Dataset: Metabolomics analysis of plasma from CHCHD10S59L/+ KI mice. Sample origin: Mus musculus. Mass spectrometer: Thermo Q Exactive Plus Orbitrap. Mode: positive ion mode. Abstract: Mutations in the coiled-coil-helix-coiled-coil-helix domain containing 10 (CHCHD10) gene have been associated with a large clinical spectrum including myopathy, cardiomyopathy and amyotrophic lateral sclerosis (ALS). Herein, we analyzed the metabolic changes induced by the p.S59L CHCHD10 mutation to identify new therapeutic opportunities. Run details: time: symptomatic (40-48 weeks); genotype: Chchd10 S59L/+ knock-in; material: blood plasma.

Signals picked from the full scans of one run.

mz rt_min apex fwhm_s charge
326.234 1.33 5.7e6 3 1
198.186 1.33 4.0e6 2 1
200.165 1.33 2.8e7 2 1
212.165 1.33 1.3e7 3 1
183.139 1.33 5.3e6 2 1
393.195 1.33 4.9e6 2 1
449.375 1.33 4.9e6 3 1
180.175 1.33 4.3e6 2 1
424.365 1.33 4.1e6 2 1
316.286 1.34 3.5e6 2 1
256.191 1.34 3.0e6 4 1
502.375 1.35 4.1e6 2 1
210.149 1.35 5.2e7 2 1
228.160 1.35 4.5e7 2 1
182.155 1.35 4.3e7 2 1
147.117 1.35 1.6e7 2 1
165.128 1.35 1.5e7 2 1
186.149 1.35 1.4e7 2 1
202.144 1.35 1.4e7 2 1
199.145 1.35 6.9e6 2 1
439.391 1.35 6.5e6 2 1
123.117 1.35 5.2e6 2 -
121.102 1.35 4.5e6 3 1
169.123 1.35 3.1e6 2 -
198.149 1.35 6.8e7 2 1
135.117 1.35 1.6e7 2 1
216.160 1.35 1.1e7 2 1
181.123 1.35 9.5e6 2 1
152.144 1.35 7.6e6 2 1
226.144 1.35 5.4e6 3 1
181.027 1.35 5.3e6 2 -
482.407 1.35 5.1e6 2 1
196.134 1.35 4.3e6 2 1
163.112 1.35 4.2e6 2 1
168.139 1.35 3.9e6 2 1
207.160 1.36 9.4e6 2 1
127.112 1.37 3.7e6 2 -
172.134 1.37 3.3e8 2 1
109.102 1.37 1.5e8 2 1
155.107 1.37 1.3e8 2 1
173.118 1.37 3.0e7 3 1
67.055 1.37 1.7e7 3 1
137.096 1.37 1.3e7 2 1
119.086 1.37 1.2e7 3 1
184.134 1.37 7.6e6 3 -
111.081 1.37 4.7e6 3 -
83.086 1.37 4.5e6 3 -
93.071 1.37 4.2e6 3 1
170.118 1.38 6.8e8 3 1
188.129 1.38 1.4e8 3 1
142.123 1.38 1.3e8 3 1
153.091 1.38 4.2e7 3 1
125.097 1.38 4.1e7 3 1
107.086 1.38 3.8e7 2 1
152.107 1.38 3.4e7 2 1
171.150 1.38 1.6e7 2 -
154.123 1.38 7.8e6 2 1
530.316 1.38 7.1e6 2 1
105.071 1.38 6.4e6 4 1
79.055 1.38 5.6e6 2 -
97.102 1.38 5.5e6 3 1
171.102 1.38 5.3e6 3 -
91.055 1.38 4.1e6 2 1
124.113 1.38 1.1e8 3 1
118.066 1.38 3.2e7 2 1
353.281 1.38 2.6e7 2 1
95.086 1.38 2.5e7 3 -
135.081 1.38 2.5e7 3 1
297.255 1.38 2.1e7 2 1
381.312 1.38 1.6e7 2 1
141.091 1.38 1.2e7 3 1
117.070 1.38 8.1e6 2 1
272.202 1.38 4.3e6 2 1
355.261 1.38 3.7e6 3 1
367.297 1.38 3.2e6 2 -
325.250 1.39 7.2e8 2 1
158.118 1.39 3.2e7 3 1
308.223 1.39 2.6e7 2 1
339.265 1.39 1.8e7 2 1
327.265 1.39 7.6e6 2 1
273.186 1.39 6.6e6 2 1
365.281 1.39 6.6e6 2 1
426.323 1.39 6.4e6 2 1
291.196 1.39 5.6e6 2 1
100.113 1.39 3.8e6 2 -
295.239 1.39 3.4e6 2 1
369.276 1.39 3.2e6 2 1
341.245 1.39 5.5e7 3 1
290.212 1.39 1.4e7 2 1
351.266 1.39 3.7e6 3 1
262.217 1.39 3.1e6 2 1
347.232 1.39 2.0e7 3 1
323.234 1.39 1.0e7 3 1
240.079 1.39 4.5e6 2 1
313.250 1.39 4.4e6 3 1
339.229 1.40 4.1e7 4 1
210.111 1.40 1.0e7 6 1
478.366 1.40 7.0e6 9 1
294.207 1.41 3.9e6 3 1
311.234 1.41 9.0e7 4 1
333.216 1.42 5.0e6 3 1
67.055 1.42 3.2e6 3 -
361.211 1.42 3.0e6 3 -
156.102 1.42 7.3e6 9 1
327.229 1.43 3.0e7 3 1
309.218 1.43 6.9e6 3 1
297.218 1.43 4.8e6 16 -
349.211 1.43 3.3e6 3 1
143.126 1.43 3.9e6 4 -
160.134 1.44 3.0e7 9 1
143.107 1.44 6.0e6 10 1
105.034 1.49 1.2e7 4 1
180.066 1.49 9.0e6 4 1
174.113 1.49 4.4e6 6 1
329.244 1.52 4.7e6 13 1
370.308 1.53 8.6e6 6 -
121.029 1.53 5.8e6 4 -
301.213 1.53 3.0e6 8 1
386.138 1.53 2.9e6 11 1
160.097 1.57 3.6e6 5 1
220.119 1.58 2.0e7 5 1
116.071 1.58 3.2e6 98 -
146.060 1.64 7.0e6 8 1
201.160 1.64 4.0e6 8 1
325.213 1.64 3.5e6 14 -
323.234 1.65 2.5e7 13 1
357.240 1.65 1.6e7 7 1
287.197 1.65 5.0e6 5 1
335.198 1.65 3.5e6 5 1
113.035 1.68 2.3e7 4 1
123.056 1.68 3.5e7 5 1
250.094 1.69 1.6e7 7 -
76.040 1.69 4.1e6 4 -
146.082 1.69 9.9e6 16 1
355.224 1.71 3.7e6 5 -
159.052 1.75 6.0e6 6 -
116.046 1.75 3.4e6 6 -
139.076 1.76 3.1e6 6 1
156.102 1.76 1.5e7 6 1
186.113 1.78 8.7e6 6 -
326.379 1.80 4.7e6 5 1
115.051 1.86 1.2e7 4 1
133.061 1.86 6.9e6 4 1
90.056 1.86 4.9e6 3 1
153.066 1.86 4.4e6 4 1
121.040 1.88 1.1e7 5 1
139.051 1.88 6.1e6 4 -
195.123 1.89 3.1e6 5 1
61.041 1.92 1.0e8 6 1
338.051 1.96 3.7e6 15 -
446.055 1.96 3.2e6 14 -
304.301 1.97 3.5e6 3 1
340.048 1.99 3.0e6 15 -
122.097 2.00 4.0e6 55 1
169.036 2.01 2.2e7 6 1
209.056 2.03 3.2e6 3 1
245.078 2.03 3.1e6 3 1
139.051 2.04 3.6e7 4 1
153.041 2.04 2.0e7 3 1
285.084 2.04 4.3e6 3 1
430.128 2.05 5.9e6 4 1
247.014 2.05 3.5e6 3 1
171.150 2.05 1.4e8 7 1
154.123 2.05 5.9e7 7 1
197.129 2.05 1.3e7 7 -
137.097 2.05 3.8e6 7 1
214.156 2.05 1.0e8 7 1
172.134 2.05 8.4e6 12 1
109.102 2.05 5.7e6 8 1
199.181 2.05 4.0e6 6 -
367.272 2.07 3.7e6 5 1
155.107 2.07 3.2e6 10 1
239.150 2.10 1.1e7 7 1
376.215 2.11 4.0e6 7 -
399.371 2.12 3.2e6 7 1
417.381 2.13 4.8e6 7 -
285.182 2.15 6.8e6 10 1
176.129 2.17 4.7e6 7 1
141.091 2.18 7.1e6 7 1
158.118 2.18 4.7e6 8 -
137.046 2.20 3.2e7 7 -
443.234 2.20 7.7e6 6 -
153.066 2.22 1.8e7 6 1
186.222 2.22 9.0e6 14 -
154.050 2.22 7.0e6 5 1
136.040 2.23 4.5e6 5 -
140.107 2.28 3.9e6 9 1
74.097 2.28 3.1e6 20 1
157.134 2.29 9.6e6 9 1
375.211 2.30 7.4e7 6 1
200.140 2.32 9.0e6 9 -
379.195 2.34 4.1e6 8 1
224.084 2.34 1.3e8 6 1
207.058 2.34 4.5e7 6 1
125.016 2.34 2.3e7 6 1
179.063 2.34 9.1e6 6 1
300.203 2.36 3.9e6 6 -
283.176 2.37 5.7e6 6 1
245.150 2.38 7.0e6 4 1
242.139 2.39 1.8e7 7 1
203.053 2.41 9.7e6 10 1
198.098 2.48 9.8e6 7 1
180.087 2.48 7.5e6 17 -
85.029 2.49 3.5e6 11 1
145.050 2.49 3.4e6 10 -
289.177 2.52 5.9e6 6 1
137.046 2.54 1.7e7 8 1
240.171 2.54 5.9e6 13 -
180.033 2.54 3.7e6 6 1
144.066 2.57 4.2e6 19 1
238.094 2.60 4.3e6 6 1
257.075 2.63 4.1e6 4 1
136.062 2.63 3.0e6 6 1
226.083 2.65 5.9e6 7 -
112.051 2.65 5.1e6 7 1
295.133 2.65 3.8e6 8 -
342.141 2.68 2.6e7 5 1
162.076 2.68 1.3e7 5 1
254.095 2.68 3.8e6 10 -
221.111 2.70 5.4e6 14 1
256.301 2.72 3.6e6 8 1
333.164 2.78 1.4e7 17 1
162.076 2.79 1.2e7 2 1
180.087 2.79 4.1e6 2 -
112.051 2.91 4.9e6 7 1
166.073 2.96 6.3e6 7 1
139.051 2.97 4.3e6 6 1
240.079 3.01 4.5e7 8 1
342.141 3.01 1.3e7 2 1
162.076 3.01 8.7e6 2 1
195.058 3.01 4.8e6 8 -
190.050 3.01 3.2e6 8 -
179.063 3.07 6.4e6 12 -
125.016 3.07 2.5e7 12 -
127.013 3.07 7.4e6 12 -
209.055 3.08 5.7e6 12 -
130.050 3.10 3.2e6 4 -
154.123 3.11 1.0e7 10 1
238.100 3.11 6.0e8 12 1
207.058 3.11 1.8e7 12 1
220.089 3.11 6.5e6 12 -
296.170 3.11 5.7e6 10 -
319.148 3.11 8.0e6 14 -
214.156 3.12 2.3e7 10 1
171.150 3.12 2.2e7 10 -
342.140 3.12 1.0e7 2 1
162.076 3.12 7.0e6 1 1
86.061 3.12 3.4e6 6 1
116.071 3.13 3.4e6 3 1
231.135 3.18 3.4e6 6 -
305.133 3.18 1.2e7 13 -
118.087 3.20 3.0e6 5 1
342.140 3.23 7.1e6 2 1
162.076 3.23 4.2e6 2 -
367.272 3.28 3.1e6 11 1
487.180 3.35 9.7e6 7 1
244.093 3.36 6.1e6 9 1
342.141 3.36 5.6e6 1 1
170.082 3.42 1.0e7 5 1
112.051 3.43 2.6e7 14 1
471.185 3.43 4.1e6 5 1
455.190 3.47 4.6e6 7 1
342.141 3.49 3.5e6 1 1
305.133 3.56 2.2e7 11 1
126.067 3.66 3.7e6 8 1
342.141 3.68 7.0e6 1 1
162.076 3.68 3.6e6 3 -
227.126 3.77 7.8e6 7 1
114.067 3.77 1.9e8 8 1
339.229 3.77 1.2e8 10 1
254.095 3.83 1.2e7 11 1
311.197 3.88 8.0e6 6 1
342.140 3.89 7.3e6 3 1
162.076 3.89 4.3e6 3 1
217.119 3.90 6.5e6 5 1
446.249 3.93 2.1e7 14 1
338.088 3.99 3.0e6 9 -
359.143 4.05 3.6e6 10 1
114.067 4.14 7.6e6 1 1
342.140 4.14 5.1e6 1 1
162.076 4.14 3.7e6 1 1
254.095 4.21 8.5e6 9 1
130.050 4.25 6.1e6 7 1
189.087 4.25 1.8e7 7 1
342.141 4.25 7.4e6 1 1
162.076 4.25 5.0e6 1 1
172.061 4.25 3.8e6 6 1
211.069 4.29 4.9e6 6 1
118.087 4.32 3.0e6 169 -
316.188 4.34 3.4e6 7 1
342.141 4.40 3.6e6 1 1
251.037 4.63 4.7e6 10 -
342.141 4.63 3.1e6 2 1
126.022 4.63 1.2e8 12 1
108.012 4.65 3.5e6 12 1
426.359 4.73 6.3e6 11 1
130.098 4.84 7.9e6 9 1
70.066 4.84 3.6e6 11 1
302.197 4.93 1.4e7 8 1
192.160 4.96 2.6e7 8 1
400.343 4.96 6.7e6 10 1
342.141 4.98 5.3e6 1 1
74.097 5.07 1.2e7 9 -
158.154 5.08 4.1e6 9 1
342.141 5.21 7.1e6 5 1
192.160 5.26 9.6e6 7 1
342.141 5.28 8.2e6 2 1
162.077 5.28 4.9e6 1 1
102.128 5.30 6.3e7 7 1
146.093 5.40 8.8e6 7 1
342.141 5.40 7.6e6 3 1
162.076 5.40 6.5e6 1 1
167.093 5.64 5.4e6 4 1
210.080 5.67 3.1e6 7 1
162.076 5.71 6.8e6 17 1
189.088 5.71 3.6e6 5 1
116.108 5.77 4.3e6 7 1
188.071 5.92 1.4e8 4 1
205.098 5.92 7.2e7 4 1
146.060 5.92 1.0e7 4 -
321.128 5.92 8.9e6 4 1
118.066 5.92 6.5e6 4 -
159.092 5.92 4.9e6 5 -
144.081 5.92 4.7e6 4 1
146.082 5.92 5.2e6 178 -
227.080 5.93 6.0e6 2 1
249.062 5.95 5.8e6 3 1
132.102 5.95 5.9e6 5 1
116.108 5.98 3.9e6 3 1
248.126 5.99 3.4e6 5 1
202.180 6.02 1.4e7 3 1
431.918 6.08 6.1e6 11 1
211.070 6.09 3.6e6 9 1
499.906 6.10 3.7e6 11 1
172.095 6.10 3.4e6 16 -
430.915 6.10 7.8e7 12 -
566.890 6.10 3.8e7 11 1
634.878 6.10 3.2e7 11 1
702.866 6.10 2.3e7 11 -
364.122 6.10 4.3e6 10 1
363.931 6.10 3.9e6 11 -
158.964 6.11 1.1e8 12 -
362.927 6.11 6.2e7 12 -
200.090 6.11 4.6e6 15 -
226.952 6.12 3.1e8 12 1
90.977 6.12 1.2e8 13 -
498.903 6.12 4.6e7 12 -
294.940 6.12 1.4e7 12 1
770.854 6.12 1.9e7 11 1
804.848 6.12 4.4e6 11 -
838.842 6.13 7.8e6 11 1
216.923 6.13 5.3e6 14 -
230.064 6.13 3.1e6 12 -
736.860 6.16 3.5e6 11 -
210.051 6.28 2.3e7 7 1
346.026 6.28 6.6e6 7 1
166.087 6.29 2.6e7 6 1
120.081 6.29 2.6e7 7 1
103.055 6.29 3.0e6 6 1
122.097 6.35 4.3e6 13 1
202.180 6.38 8.5e7 2 1
312.042 6.55 3.4e6 8 1
176.066 6.56 1.9e7 7 1
132.102 6.57 8.9e7 6 1
86.097 6.57 6.0e7 6 -
87.101 6.58 3.3e6 6 1
226.046 6.69 6.4e6 5 -
182.082 6.70 1.7e7 5 1
136.076 6.70 6.6e6 5 1
165.055 6.70 5.8e6 5 1
257.994 6.73 4.9e6 4 1
208.014 6.74 3.3e6 7 -
542.733 6.80 1.8e7 7 1
458.771 6.80 1.6e7 7 1
626.695 6.80 5.1e6 7 1
374.810 6.80 5.1e6 7 1
710.657 6.80 3.3e6 7 1
122.925 6.80 9.6e7 9 1
290.848 6.80 6.2e7 7 1
206.886 6.80 5.9e7 8 1
274.874 6.88 6.4e6 13 -
112.896 6.88 4.4e6 2 -
834.604 6.90 6.4e6 3 1
114.032 6.91 3.0e6 6 1
76.077 6.93 2.8e7 7 1
848.561 6.93 3.7e6 5 -
225.971 6.94 3.7e6 6 1
810.603 6.95 2.3e7 5 1
150.059 6.95 8.7e6 6 1
809.591 6.95 4.8e6 5 -
151.144 6.95 6.3e6 6 1
808.585 6.97 1.1e7 5 -
806.573 6.98 5.1e7 4 1
844.529 6.98 7.5e6 5 1
820.528 7.02 1.5e7 4 1
782.572 7.03 6.1e7 4 1
812.619 7.04 1.5e7 4 1
780.557 7.05 5.4e6 4 1
800.620 7.08 4.9e6 5 -
826.567 7.10 3.5e6 5 1
